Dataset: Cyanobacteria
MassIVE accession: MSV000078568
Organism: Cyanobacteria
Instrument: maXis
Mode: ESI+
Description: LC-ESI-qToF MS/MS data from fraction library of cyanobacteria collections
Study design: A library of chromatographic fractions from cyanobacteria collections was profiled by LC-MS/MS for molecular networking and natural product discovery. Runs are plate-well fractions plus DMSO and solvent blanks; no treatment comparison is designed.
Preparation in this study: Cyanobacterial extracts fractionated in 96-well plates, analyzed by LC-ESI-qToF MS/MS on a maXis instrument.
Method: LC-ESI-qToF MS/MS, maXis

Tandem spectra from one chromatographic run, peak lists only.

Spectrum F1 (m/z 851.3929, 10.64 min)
847.524:100 848.524:54 544.295:33 545.297:23 849.525:18 543.285:18 846.516:17 546.300:11 849.603:5 845.497:5

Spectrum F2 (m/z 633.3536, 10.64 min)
226.951:100 158.964:95 430.906:66 631.271:57 362.921:54 294.937:43 503.238:40 264.274:39 631.379:38 221.147:37

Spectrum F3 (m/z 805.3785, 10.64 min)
791.538:100 313.274:81 721.441:77 803.457:72 301.087:71 722.456:70 569.328:69 639.395:66 535.280:64 497.302:62

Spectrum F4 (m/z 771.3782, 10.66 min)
226.950:100 498.907:70 362.920:44 515.288:43 158.964:39 769.466:39 313.273:27 229.145:26 351.140:23 415.782:22

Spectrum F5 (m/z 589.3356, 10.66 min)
587.427:100 337.155:75 173.080:71 586.457:61 183.967:59 288.235:51 541.310:50 308.290:50 587.496:50 556.399:48

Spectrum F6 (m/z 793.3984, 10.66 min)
497.306:100 791.535:53 313.271:51 320.861:49 727.470:45 293.178:44 537.297:43 709.382:42 631.482:32 677.544:31

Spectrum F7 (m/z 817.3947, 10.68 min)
815.512:100 497.306:35 480.543:21 561.309:15 481.554:15 226.952:13 313.272:12 339.286:11 159.128:11 791.551:10

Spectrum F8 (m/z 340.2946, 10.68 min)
338.106:100 338.341:95 177.217:81 151.033:79 220.115:79 271.119:71 298.128:71 326.300:69 338.207:69 207.128:66

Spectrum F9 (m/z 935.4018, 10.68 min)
522.594:100 707.355:26 601.221:23 631.324:23 285.244:18 311.287:15 708.365:14 773.510:13 441.309:12 243.939:11

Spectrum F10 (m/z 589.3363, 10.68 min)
285.238:100 261.219:69 173.075:66 441.288:53 525.283:51 574.493:45 456.848:42 335.187:41 479.329:40 259.238:40

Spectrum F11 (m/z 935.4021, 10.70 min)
522.592:100 631.332:23 602.226:22 707.361:21 523.593:20 226.954:14 933.583:14 601.248:13 441.293:13 886.554:12

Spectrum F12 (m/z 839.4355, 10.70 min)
677.531:100 347.253:63 835.537:52 226.949:42 659.521:36 678.536:36 348.256:28 566.901:23 836.545:22 421.289:22

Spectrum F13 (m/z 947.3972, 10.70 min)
879.575:100 880.572:56 523.600:21 441.300:18 881.586:16 226.948:16 861.567:15 538.301:14 261.079:13 259.078:13

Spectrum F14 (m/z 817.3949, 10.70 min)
815.515:100 814.507:66 813.505:49 497.303:37 498.308:18 331.256:14 559.277:13 226.947:13 339.282:12 320.862:11

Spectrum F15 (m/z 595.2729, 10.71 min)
593.383:100 173.077:78 362.925:55 181.084:53 280.193:53 107.088:49 408.397:48 252.898:42 592.527:42 222.111:40

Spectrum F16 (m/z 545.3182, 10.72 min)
441.313:100 130.158:85 270.977:61 415.249:59 459.835:57 434.176:55 503.322:55 537.850:51 342.055:49 529.351:49

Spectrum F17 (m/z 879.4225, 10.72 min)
813.507:100 814.511:62 861.567:52 623.337:45 793.503:41 863.575:40 815.513:39 862.567:38 497.303:32 458.268:30

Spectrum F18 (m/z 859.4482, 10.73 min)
441.294:100 442.297:30 443.297:7 793.541:6 689.418:5 771.471:5 794.536:4 315.155:2 690.423:2 595.343:2

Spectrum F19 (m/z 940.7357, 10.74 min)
522.592:100 523.596:24 524.597:15 879.581:7 226.947:6 526.405:6 224.055:5 652.451:5 520.562:5 937.903:5

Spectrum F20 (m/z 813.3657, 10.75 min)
497.304:100 498.309:41 682.419:36 681.411:33 810.542:32 313.271:31 809.536:27 339.189:25 557.269:17 239.233:16

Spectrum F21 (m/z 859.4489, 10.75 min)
441.296:100 442.299:37 443.298:5 771.452:4 315.155:2

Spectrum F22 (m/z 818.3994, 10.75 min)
815.516:100 814.511:42 816.517:40 497.307:37 498.307:21 313.278:14 561.298:13 562.306:10 499.302:8 816.617:8

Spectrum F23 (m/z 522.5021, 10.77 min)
270.311:100 520.402:33 184.885:32 520.586:28 441.295:27 388.839:26 271.313:25 442.297:25 349.182:23 503.550:22

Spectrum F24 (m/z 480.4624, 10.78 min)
441.296:100 442.302:35 478.301:14 443.309:10 257.309:10 242.290:10 203.117:9 119.077:9 416.282:9 156.143:8

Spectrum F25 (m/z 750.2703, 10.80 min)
709.380:100 711.382:49 710.384:39 712.382:22 693.352:7 713.377:7 709.532:4 695.350:3 694.359:2 641.457:2

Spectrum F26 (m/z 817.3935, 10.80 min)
815.520:100 497.311:54 814.514:24 226.948:22 498.307:15 340.290:15 239.237:13 341.204:12 813.486:12 339.286:10

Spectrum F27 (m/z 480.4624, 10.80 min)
441.299:100 442.301:19 228.268:10 443.300:8 107.967:6 143.029:6 477.310:6 256.291:6 371.173:5 399.211:5

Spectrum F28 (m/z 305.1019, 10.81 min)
303.102:100 303.179:48 216.175:33 227.141:33 213.239:32

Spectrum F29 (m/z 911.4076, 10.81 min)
494.566:100 495.565:63 909.594:48 683.364:44 771.503:41 632.339:37 772.500:36 684.361:33 442.298:31 522.591:30

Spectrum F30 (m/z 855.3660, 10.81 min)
441.297:100 442.301:27 226.949:8 537.305:6 158.962:5 259.078:4 690.436:4 419.308:4 443.305:4 522.590:4

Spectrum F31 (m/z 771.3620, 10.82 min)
491.260:100 498.900:74 226.949:65 634.882:54 493.276:50 430.915:48 566.892:38 521.307:28 362.928:28 492.268:27

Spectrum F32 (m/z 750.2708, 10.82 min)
709.378:100 711.379:51 710.382:41 712.378:26 693.356:7 695.346:3 655.308:3 709.496:3 441.296:3 711.444:3

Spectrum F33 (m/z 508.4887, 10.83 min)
441.294:100 466.488:50 256.294:44 371.153:35 506.295:33 504.514:32 506.569:31 259.114:29 273.132:28 271.306:28

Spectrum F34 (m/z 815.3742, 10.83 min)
561.309:100 158.960:95 813.505:95 497.312:86 313.277:76 812.543:64 745.486:63 399.208:62 559.295:61 150.125:55

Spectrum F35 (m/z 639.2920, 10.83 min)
637.480:100 283.264:92 569.311:85 362.926:68 507.155:63 435.859:61 606.429:60 129.984:58 299.077:58 305.171:56

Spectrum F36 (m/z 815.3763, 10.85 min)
497.309:100 813.516:94 559.286:61 399.207:47 313.268:45 341.210:38 498.313:34 475.316:28 745.480:28 226.947:26

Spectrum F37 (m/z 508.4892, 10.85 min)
441.293:100 491.421:36 438.246:32 466.487:25 442.304:23 254.141:22 376.257:21 270.318:21 437.235:20 497.323:20

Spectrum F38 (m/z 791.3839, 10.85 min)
497.301:100 535.288:93 313.274:79 314.278:64 710.380:62 317.212:57 226.944:56 442.301:55 709.376:54 441.297:48

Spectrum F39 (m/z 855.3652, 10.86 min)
441.297:100 442.300:22 577.300:10 259.076:8 599.275:6 731.433:5 281.061:5 158.962:4 791.539:4 853.596:4

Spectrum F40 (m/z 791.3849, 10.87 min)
497.307:100 613.501:61 727.469:50 313.273:50 535.287:48 376.883:45 441.293:45 314.277:42 317.200:41 228.018:40

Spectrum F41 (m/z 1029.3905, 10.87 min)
961.585:100 962.590:57 963.596:14 659.356:10 964.592:6 660.362:5 985.577:4 705.351:4 983.556:4 421.124:4

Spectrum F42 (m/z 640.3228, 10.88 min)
311.295:100 637.398:100 226.943:98 569.310:94 570.316:92 283.254:86 507.314:86 155.071:84 446.504:79 301.177:76

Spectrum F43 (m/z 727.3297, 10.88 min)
441.303:100 686.432:88 524.850:85 252.873:80 436.213:69 279.160:67 447.278:66 687.442:66 597.924:61 484.363:60

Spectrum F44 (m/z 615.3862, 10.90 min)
313.272:100 359.257:38 613.345:30 314.278:27 201.164:18 360.258:15 285.223:12 133.099:12 286.223:11 597.484:11

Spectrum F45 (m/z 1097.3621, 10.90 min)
961.584:100 962.586:46 963.593:20 961.929:5 561.291:4 997.754:4 180.112:4 462.308:4 219.251:4 659.358:4

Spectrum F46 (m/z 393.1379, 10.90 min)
271.153:100 335.177:98 391.342:96 391.169:90 279.153:88 187.146:84 205.985:75 353.201:69 390.261:65

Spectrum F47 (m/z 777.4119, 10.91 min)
313.271:100 314.276:55 615.502:26 475.329:17 267.211:17 285.219:15 286.221:14 616.497:13 775.449:12 760.553:12

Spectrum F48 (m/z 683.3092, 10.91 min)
681.447:100 305.154:86 190.095:77 411.194:77 135.087:75 244.132:75 265.140:75 439.201:73 681.792:73 679.315:72

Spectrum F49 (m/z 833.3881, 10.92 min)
747.467:100 497.305:78 570.330:53 301.087:47 748.472:47 373.111:46 569.328:41 498.312:38 818.540:36 656.370:35

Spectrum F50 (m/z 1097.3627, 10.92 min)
961.586:100 962.594:46 963.591:21 660.373:6 966.602:6 1052.570:5 572.373:5 962.326:5 623.255:4 964.593:4

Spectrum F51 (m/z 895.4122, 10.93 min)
670.418:100 669.418:58 480.551:39 864.589:37 497.306:34 893.594:31 498.323:26 481.573:25 373.109:24 878.564:22

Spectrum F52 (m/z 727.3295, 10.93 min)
685.441:100 315.106:45 287.139:44 448.214:43 666.487:41 255.148:38 724.514:37 296.157:32 393.298:32 546.430:31

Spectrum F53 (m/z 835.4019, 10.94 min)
833.541:100 569.334:24 747.457:22 347.259:22 497.309:22 666.432:20 677.534:20 665.416:19 666.395:15 665.388:15

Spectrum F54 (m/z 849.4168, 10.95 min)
593.327:100 847.590:59 641.508:58 594.320:51 134.113:49 595.332:48 499.310:44 381.324:40 748.378:39 441.290:37

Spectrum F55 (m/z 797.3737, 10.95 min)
519.291:100 795.538:81 520.303:70 441.292:59 377.276:54 497.320:48 727.458:43 486.389:39 794.560:39 715.324:37

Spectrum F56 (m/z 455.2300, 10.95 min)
453.237:100 452.212:96 226.248:68 453.478:68 366.149:66 354.190:62 414.316:62 413.265:60 452.286:59 175.018:57

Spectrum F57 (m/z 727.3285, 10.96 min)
686.438:100 723.493:81 723.559:71 385.250:69 551.329:66 264.271:65 311.212:61 425.307:60 662.363:59 107.105:55

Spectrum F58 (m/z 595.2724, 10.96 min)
525.285:100 593.401:95 252.903:92 188.057:80 174.036:78 497.404:77 331.198:75 579.268:75 174.083:73 284.908:73

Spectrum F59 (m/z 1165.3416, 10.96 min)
961.586:100 962.591:61 963.597:27 1120.549:15 984.577:14 443.127:13 659.349:13 1119.538:13 1074.556:13 983.565:10

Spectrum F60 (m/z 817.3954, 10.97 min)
815.524:100 497.308:25 561.303:12 498.309:7 341.206:7 313.275:6 655.492:5 569.349:5 475.321:5 563.308:5

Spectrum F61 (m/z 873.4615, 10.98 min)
441.297:100 455.311:79 442.299:33 456.309:32 226.954:16 443.299:16 315.150:15 566.908:12 871.570:9 257.142:9

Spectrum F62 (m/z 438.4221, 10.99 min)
435.344:100 436.420:68 383.653:67 371.160:63 273.059:58 359.398:58 436.295:55 261.119:54 228.128:51 301.097:51

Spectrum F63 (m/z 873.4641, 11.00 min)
441.295:100 455.311:90 442.298:46 456.314:34 438.497:17 226.951:15 871.595:9 871.648:9 298.187:8 137.020:7

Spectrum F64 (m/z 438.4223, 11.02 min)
315.149:100 371.157:90 435.285:78 402.269:56 429.282:53 115.040:49 162.908:48 195.123:48 410.060:47 401.287:45

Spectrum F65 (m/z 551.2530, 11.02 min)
481.257:100 549.354:32 549.608:29 200.099:28 287.136:28 127.150:28 141.048:27 188.094:26 260.242:25 467.179:25

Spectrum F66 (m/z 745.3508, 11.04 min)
497.308:100 709.379:50 489.239:45 498.311:41 313.272:35 743.453:25 490.254:21 475.318:19 226.947:19 499.315:18

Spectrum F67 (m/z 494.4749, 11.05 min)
455.310:100 226.951:47 456.314:32 491.295:28 270.310:17 457.322:16 491.350:14 315.162:13 492.807:12 158.964:12

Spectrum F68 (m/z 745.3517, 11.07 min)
497.309:100 709.380:72 489.244:33 498.309:31 314.272:29 313.270:27 185.040:24 490.240:23 226.956:22 270.976:21

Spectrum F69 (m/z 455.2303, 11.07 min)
453.168:100 453.216:96 388.980:78 301.143:69 176.018:67 452.296:67 320.864:66 169.099:63 364.422:63 441.323:62

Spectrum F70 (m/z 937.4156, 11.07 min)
522.596:100 601.224:64 659.362:29 226.950:28 523.597:28 603.226:26 797.523:22 455.315:21 555.182:20 775.537:20

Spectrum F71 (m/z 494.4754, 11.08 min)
455.310:100 456.317:37 457.318:34 492.546:33 226.952:27 413.275:20 141.094:20 145.102:18 278.153:17 397.154:17

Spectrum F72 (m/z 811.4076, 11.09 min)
745.482:100 497.307:88 385.185:64 793.549:50 570.331:46 201.039:43 569.331:43 301.085:38 226.948:36 583.340:36

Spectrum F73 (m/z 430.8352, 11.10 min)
226.949:100 429.315:33 158.962:24 429.248:20 429.170:15 227.951:13 149.025:12 415.250:11 261.139:10 294.944:10

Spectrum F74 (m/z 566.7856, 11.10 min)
226.950:100 158.963:46 430.910:35 362.924:27 522.554:27 510.566:24 135.120:22 371.172:19 452.283:19 564.870:19

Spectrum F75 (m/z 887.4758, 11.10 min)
455.312:100 456.314:29 457.319:16 817.544:14 226.945:10 819.544:8 457.285:8 187.113:7 379.169:7 497.302:7

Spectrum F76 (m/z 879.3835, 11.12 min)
811.554:100 833.535:64 812.560:63 385.180:50 537.300:41 299.071:40 497.307:36 793.544:29 373.107:29 834.540:29

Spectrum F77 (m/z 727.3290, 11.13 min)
685.437:100 725.401:55 725.481:47 686.434:46 687.441:42 298.236:40 259.803:37 305.196:37 670.041:37 641.412:36

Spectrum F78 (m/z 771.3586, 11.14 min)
226.950:100 469.272:82 313.267:76 158.965:55 543.294:55 468.386:50 498.904:48 362.928:47 634.868:43 279.230:40

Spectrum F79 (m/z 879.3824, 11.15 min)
811.552:100 812.560:43 537.302:37 385.181:30 877.559:30 185.042:29 299.077:28 833.543:27 373.111:23 640.428:21

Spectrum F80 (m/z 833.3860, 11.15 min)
625.357:100 626.358:30 497.304:23 667.396:20 341.296:18 830.553:17 341.122:16 668.414:16 831.583:14 523.320:14

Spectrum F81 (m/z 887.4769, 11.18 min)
455.309:100 456.311:27 817.539:25 457.314:25 819.550:22 226.955:14 818.549:12 522.600:11 820.551:10 367.214:9

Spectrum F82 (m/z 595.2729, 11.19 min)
525.290:100 226.949:55 526.281:45 593.461:45 593.374:44 592.880:42 133.002:41 331.257:41 592.379:39 270.245:36

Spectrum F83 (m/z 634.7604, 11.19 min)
362.921:100 226.950:98 158.962:68 430.907:46 363.934:35 569.315:31 498.894:23 151.131:20 294.930:20 282.972:19

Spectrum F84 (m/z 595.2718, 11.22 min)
525.283:100 226.949:79 509.266:63 237.153:60 199.146:56 303.141:55 593.379:54 156.080:50 532.314:48 555.435:47

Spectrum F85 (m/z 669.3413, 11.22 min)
226.948:100 667.397:50 667.498:39 283.260:35 309.272:32 115.113:28 362.927:24 666.986:21 173.075:19 498.904:19

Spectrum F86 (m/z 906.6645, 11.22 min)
226.949:100 904.569:32 837.560:23 903.553:20 362.926:18 498.896:17 567.212:17 702.859:16 892.586:15 455.291:15

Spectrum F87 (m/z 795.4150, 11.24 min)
793.543:100 226.953:97 660.796:97 497.297:62 365.163:60 730.465:54 566.881:53 442.296:53 728.786:52 539.341:50

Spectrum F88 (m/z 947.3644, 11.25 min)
681.414:100 811.552:90 812.552:37 682.414:30 813.560:27 611.377:15 524.605:14 497.305:14 498.312:13 523.593:12

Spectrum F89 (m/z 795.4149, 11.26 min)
539.317:100 497.310:57 313.265:55 540.315:34 793.534:28 727.451:28 337.274:22 301.208:21 314.274:18 793.728:17

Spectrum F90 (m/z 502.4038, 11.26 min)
437.231:100 500.520:83 300.966:44 184.890:37 422.945:37 465.800:34 301.176:33 158.960:32 175.015:32 362.913:30

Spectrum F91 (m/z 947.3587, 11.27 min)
811.551:100 681.412:60 812.556:46 682.421:31 813.549:22 793.535:18 814.568:16 520.591:16 681.500:14 497.303:13

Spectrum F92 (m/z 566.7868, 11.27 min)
226.948:100 362.924:59 158.962:51 430.911:51 522.569:45 510.543:30 523.566:30 563.868:22 564.423:22 500.918:20

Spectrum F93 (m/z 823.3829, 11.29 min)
521.305:100 821.580:83 545.321:54 544.312:40 543.292:38 243.087:35 519.292:35 684.472:31 820.598:30 329.240:30

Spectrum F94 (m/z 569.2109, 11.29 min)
226.951:100 522.560:48 362.927:45 566.616:41 282.313:37 567.623:32 294.939:32 158.961:31 567.389:26 160.971:26

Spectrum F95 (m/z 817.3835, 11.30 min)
815.511:100 521.301:17 747.506:15 683.414:13 341.198:12 748.508:12 498.309:12 175.951:11 813.564:11 226.948:11

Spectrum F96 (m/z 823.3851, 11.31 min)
521.305:100 226.953:35 543.288:30 821.560:30 522.315:28 265.962:14 661.478:13 175.111:12 297.168:12 280.998:11

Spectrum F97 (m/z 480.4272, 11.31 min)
441.292:100 256.263:92 228.232:46 326.337:31 257.263:30 456.010:24 275.171:23 442.297:23 298.308:21 465.346:21

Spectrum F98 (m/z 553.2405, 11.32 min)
497.278:100 551.353:51 498.278:47 550.629:22 441.207:11 493.554:10 551.635:8 551.490:7 122.108:7 368.398:6

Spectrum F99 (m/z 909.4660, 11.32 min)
226.951:100 907.621:37 480.548:36 455.309:36 823.543:34 523.599:33 566.893:32 838.578:29 384.418:28 837.565:28

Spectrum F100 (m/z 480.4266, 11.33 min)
256.262:100 441.297:73 242.287:35 284.295:28 478.665:27 313.096:25 442.303:25 258.269:24 144.083:22 433.333:22

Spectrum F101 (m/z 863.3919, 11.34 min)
795.558:100 796.564:36 861.553:25 860.543:23 441.298:22 226.949:17 797.669:15 845.581:14 227.197:13 859.538:13

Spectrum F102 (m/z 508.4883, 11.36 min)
469.329:100 437.236:46 131.962:42 421.219:41 505.340:41 436.237:39 433.747:36 381.730:33 441.301:33 242.190:31

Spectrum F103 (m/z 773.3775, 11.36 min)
771.488:100 226.949:56 493.275:54 521.299:31 362.925:24 430.911:24 498.899:24 158.966:20 309.236:17 566.896:15

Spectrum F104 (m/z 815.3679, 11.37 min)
747.498:100 749.507:52 748.499:51 681.408:35 498.305:31 619.414:27 813.621:24 709.161:21 744.510:19 499.276:19

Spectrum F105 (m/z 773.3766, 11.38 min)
771.488:100 493.277:55 226.950:37 498.898:21 521.307:20 591.495:19 522.310:19 122.093:18 592.504:16 362.926:15

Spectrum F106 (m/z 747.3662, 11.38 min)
497.306:100 491.254:66 492.259:39 498.310:35 165.091:32 243.090:29 744.829:27 405.175:24 226.952:23 499.314:22

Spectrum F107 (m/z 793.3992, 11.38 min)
537.302:100 497.309:82 538.302:56 791.491:48 727.453:36 498.310:30 539.325:28 499.322:27 631.487:27 728.456:25

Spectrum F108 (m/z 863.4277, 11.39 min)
793.539:100 845.573:65 846.573:59 794.539:40 441.297:30 497.305:30 589.329:28 795.539:19 847.575:17 860.535:17

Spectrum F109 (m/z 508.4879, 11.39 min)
270.315:100 505.472:100 227.123:93 316.800:90 506.438:87 470.326:82 157.049:81 453.778:81 471.323:81 282.310:79

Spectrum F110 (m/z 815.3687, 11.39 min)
747.500:100 748.501:60 749.522:28 561.290:20 537.298:17 299.067:16 497.308:16 226.948:16 769.496:15 813.479:13

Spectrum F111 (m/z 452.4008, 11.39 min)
298.307:100 156.071:98 393.208:96 243.244:94 181.122:90 224.936:88 109.062:86 226.260:84 228.232:84 449.281:84

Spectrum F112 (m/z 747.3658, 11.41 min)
497.308:100 683.434:47 744.830:46 491.264:40 199.107:29 745.446:29 688.482:28 709.389:27 470.270:27 135.003:26

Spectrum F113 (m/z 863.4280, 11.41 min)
793.542:100 845.574:74 794.544:49 846.571:34 859.533:32 441.288:30 795.553:27 442.303:27 727.460:25 589.330:24

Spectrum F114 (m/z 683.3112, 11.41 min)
613.336:100 447.902:92 681.455:79 245.154:77 311.290:73 681.401:68 254.177:66 243.940:64 522.601:61 415.256:60

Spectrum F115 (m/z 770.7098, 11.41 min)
226.950:100 566.897:58 498.902:48 158.963:44 362.918:43 430.912:41 495.294:35 493.269:30 591.495:29 592.509:27

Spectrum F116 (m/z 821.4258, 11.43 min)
331.262:100 661.537:82 226.951:57 819.557:53 817.520:39 362.918:38 313.278:35 332.268:34 662.541:32 271.142:29

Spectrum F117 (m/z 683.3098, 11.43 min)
681.485:100 679.352:70 371.156:66 447.892:62 613.335:62 567.876:58 476.924:54 135.045:53 202.043:50 222.136:48

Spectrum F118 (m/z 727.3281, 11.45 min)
685.434:100 686.441:100 725.460:59 226.952:42 592.813:37 687.428:36 725.446:35 203.100:33 657.350:33 252.878:29
